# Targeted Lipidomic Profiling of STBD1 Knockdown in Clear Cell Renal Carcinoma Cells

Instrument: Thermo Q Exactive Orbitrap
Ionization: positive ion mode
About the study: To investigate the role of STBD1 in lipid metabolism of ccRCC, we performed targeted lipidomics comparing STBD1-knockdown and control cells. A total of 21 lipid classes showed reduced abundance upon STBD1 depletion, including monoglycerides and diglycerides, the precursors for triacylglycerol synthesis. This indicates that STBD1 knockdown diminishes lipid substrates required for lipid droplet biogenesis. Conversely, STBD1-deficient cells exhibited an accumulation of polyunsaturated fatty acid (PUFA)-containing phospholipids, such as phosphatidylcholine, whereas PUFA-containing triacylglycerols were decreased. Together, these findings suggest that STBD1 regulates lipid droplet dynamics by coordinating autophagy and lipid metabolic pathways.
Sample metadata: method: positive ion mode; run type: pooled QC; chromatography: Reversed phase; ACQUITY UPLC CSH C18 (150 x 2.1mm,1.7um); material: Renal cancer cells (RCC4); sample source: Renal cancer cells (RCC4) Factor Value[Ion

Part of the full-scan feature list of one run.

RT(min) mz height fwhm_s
9.52 813.5462 3.8e5 10
9.52 1534.1105 2.3e5 18
9.54 1578.1499 4.8e5 6
9.54 824.6169 4.6e5 15
9.54 799.5440 3.7e5 27
9.57 1188.3715 5.9e5 9
9.57 1320.0801 4.6e5 6
9.57 778.5703 4.5e5 16
9.57 1568.6584 3.7e5 7
9.59 832.5847 6.6e5 12
9.59 813.9721 4.1e5 4
9.59 1510.1238 4.0e5 6
9.59 805.5783 2.9e5 7
9.61 824.5575 7.6e5 17
9.61 1536.1378 6.0e5 6
9.61 551.5869 5.9e5 6
9.61 816.6094 4.7e5 7
9.61 632.5685 3.2e5 6
9.61 327.2526 2.6e5 11
9.61 536.1649 2.2e5 8
9.61 1202.3854 1.9e5 8
9.64 1188.8754 5.7e5 11
9.64 772.5249 4.7e5 8
9.64 809.0844 3.8e5 12
9.64 1560.1266 2.7e5 8
9.64 703.5470 1.8e5 5
9.66 692.5232 7.9e5 8
9.66 796.0772 5.2e5 12
9.66 858.5979 4.9e5 14
9.66 1533.1055 2.0e5 5
9.66 766.5713 1.9e5 8
9.69 813.5439 1.4e5 9
9.72 710.5930 8.4e5 6
9.72 820.5833 6.7e5 8
9.72 851.5580 3.3e5 8
9.72 782.6030 3.0e5 14
9.72 548.5397 2.4e5 6
9.72 866.5413 2.3e5 8
9.72 520.5816 2.0e5 6
9.72 619.5656 1.4e5 8
9.72 800.5476 6.5e4 6
9.74 1536.1854 4.4e5 6
9.74 546.5242 3.7e5 6
9.74 586.5172 2.9e5 6
9.74 564.5351 2.8e5 6
9.74 748.5265 2.7e5 6
9.74 1535.1170 1.3e5 8
9.77 758.6060 6.7e5 20
9.77 820.6452 6.0e5 11
9.77 888.6494 3.6e5 13
9.77 1500.1000 2.7e5 8
9.77 842.6260 2.6e5 8
9.77 762.5010 2.3e5 8
9.77 1548.0993 2.0e5 20
9.77 1522.0849 1.6e5 9
9.77 841.5923 9.4e4 6
9.80 1526.1175 4.3e5 14
9.80 1504.1336 4.2e5 12
9.80 1436.0678 3.3e5 6
9.80 755.6035 3.2e5 6
9.80 584.5615 3.0e5 8
9.80 1478.1151 2.2e5 8
9.80 657.5817 2.1e5 6
9.80 1575.1141 1.4e5 14
9.80 283.1901 6.4e4 42
9.80 223.1688 6.0e4 10
9.82 688.5278 4.6e5 9
9.82 1462.0842 3.9e5 9
9.82 809.6513 3.0e5 11
9.82 1576.1280 2.8e5 11
9.82 1484.0697 2.6e5 8
9.82 703.5753 1.7e5 19
9.82 783.6061 1.3e5 16
9.82 817.7971 1.2e5 9
9.82 693.5632 1.1e5 19
9.82 818.6398 9.8e4 12
9.85 790.5334 8.9e5 8
9.85 607.3909 7.3e5 6
9.85 721.5072 6.9e5 8
9.85 701.4100 6.3e5 8
9.85 627.5353 5.9e5 8
9.85 706.4958 4.7e5 8
9.85 1326.9070 4.4e5 6
9.85 778.5895 3.9e5 6
9.85 531.4985 3.8e5 8
9.85 774.5418 2.4e5 12
9.85 1348.8871 2.1e5 6
9.85 706.5383 2.0e5 29
9.85 1560.1022 1.8e5 6
9.85 1496.1067 1.3e5 6
9.85 424.3629 9.0e4 14
9.85 512.4163 7.9e4 26
9.85 540.4475 6.3e4 34
9.85 656.5462 6.2e4 21
9.85 537.1657 6.0e4 17
9.87 1530.1485 5.9e5 9
9.87 1534.0832 5.1e5 8
9.87 816.5490 4.1e5 6
9.87 1440.8941 3.0e5 6
9.87 1462.8765 3.0e5 6
9.87 409.4025 1.7e5 12
9.87 812.5174 1.5e5 8
9.87 869.6745 1.1e5 6
9.87 416.2147 8.1e4 53
9.87 478.4190 7.8e4 9
9.87 339.2894 7.2e4 20
9.90 1510.0828 6.4e5 8
9.90 1552.1314 4.2e5 12
9.90 799.7866 3.5e5 9
9.90 845.6758 2.7e5 6
9.90 810.6834 2.6e5 6
9.90 782.5093 2.5e5 8
9.90 714.5437 2.3e5 17
9.90 1532.0672 2.1e5 11
9.90 850.6313 2.1e5 18
9.90 755.6210 2.0e5 8
9.90 785.5873 1.7e5 22
9.90 792.6701 1.6e5 6
9.90 1556.0639 1.4e5 8
9.90 384.3467 1.0e5 43
9.90 914.6653 9.6e4 5
9.92 788.5184 5.4e5 14
9.92 1285.8145 4.9e5 6
9.92 630.6194 2.3e5 6
9.95 856.5055 1.3e5 12
9.95 867.5443 8.6e4 15
9.95 269.2472 6.5e4 28
9.95 924.4915 4.8e4 8
9.95 807.5729 4.7e4 12
9.95 772.5246 4.6e4 11
9.98 537.5357 3.0e5 6
9.98 1237.8162 3.0e5 6
9.98 1259.7982 1.9e5 6
9.98 876.6480 9.2e4 15
9.98 866.5420 9.2e4 8
9.98 840.5273 6.0e4 9
9.98 809.0842 5.3e4 8
9.98 341.2322 4.7e4 28
10.00 842.6033 7.7e5 9
10.00 764.6389 2.6e5 8
10.00 578.4913 2.0e5 6
10.00 584.5734 1.8e5 6
10.00 522.5246 1.6e5 6
10.00 850.5554 1.6e5 17
10.00 661.5385 1.6e5 8
10.00 638.6570 1.2e5 6
10.00 884.6141 1.2e5 8
10.00 690.5434 9.8e4 17
10.00 751.5946 7.0e4 14
10.00 893.5598 6.0e4 15
10.02 590.5491 1.5e5 8
10.02 284.2945 5.8e4 11
10.05 490.4984 1.7e5 6
10.05 846.6359 1.6e5 14
10.05 635.5405 1.5e5 6
10.05 1520.1066 1.4e5 6
10.05 888.5108 1.1e5 8
10.05 1543.0953 9.1e4 6
10.05 526.2930 6.1e4 8
10.05 302.3054 5.5e4 25
10.05 384.3347 5.3e4 23
10.05 661.5001 4.2e4 8
10.05 502.3167 4.0e4 14
10.08 820.5236 4.0e5 9
10.08 854.5417 6.9e4 15
10.08 508.2827 5.9e4 6
10.10 726.5432 6.9e5 9
10.10 816.5872 3.1e5 11
10.10 864.5712 2.5e5 14
10.10 812.5542 2.4e5 14
10.10 640.6237 2.0e5 6
10.10 902.5872 1.3e5 14
10.10 802.5801 9.0e4 14
10.10 776.7712 7.0e4 11
10.10 834.5622 6.4e4 14
10.10 855.5444 6.2e4 11
10.10 749.5304 4.8e4 8
10.10 770.5111 4.6e4 8
10.10 679.5082 4.6e4 8
10.13 844.6193 4.3e5 23
10.13 538.5925 2.3e5 6
10.13 624.2002 2.0e5 6
10.13 605.6345 1.8e5 8
10.13 881.5604 1.1e5 11
10.13 288.9218 4.1e4 23
10.15 792.5887 5.9e5 20
10.15 730.6197 5.6e5 6
10.15 860.6149 3.4e5 18
10.15 508.5820 2.6e5 6
10.15 890.5865 1.6e5 12
10.15 838.5759 1.3e5 14
10.15 870.6349 9.8e4 11
10.15 754.7280 7.9e4 11
10.15 555.5905 4.4e4 15
10.15 584.5611 3.7e4 11
10.18 574.5175 6.8e5 6
10.18 534.5247 3.9e5 6
10.18 552.5354 3.0e5 6
10.18 1468.9261 2.2e5 6
10.18 758.5435 1.9e5 11
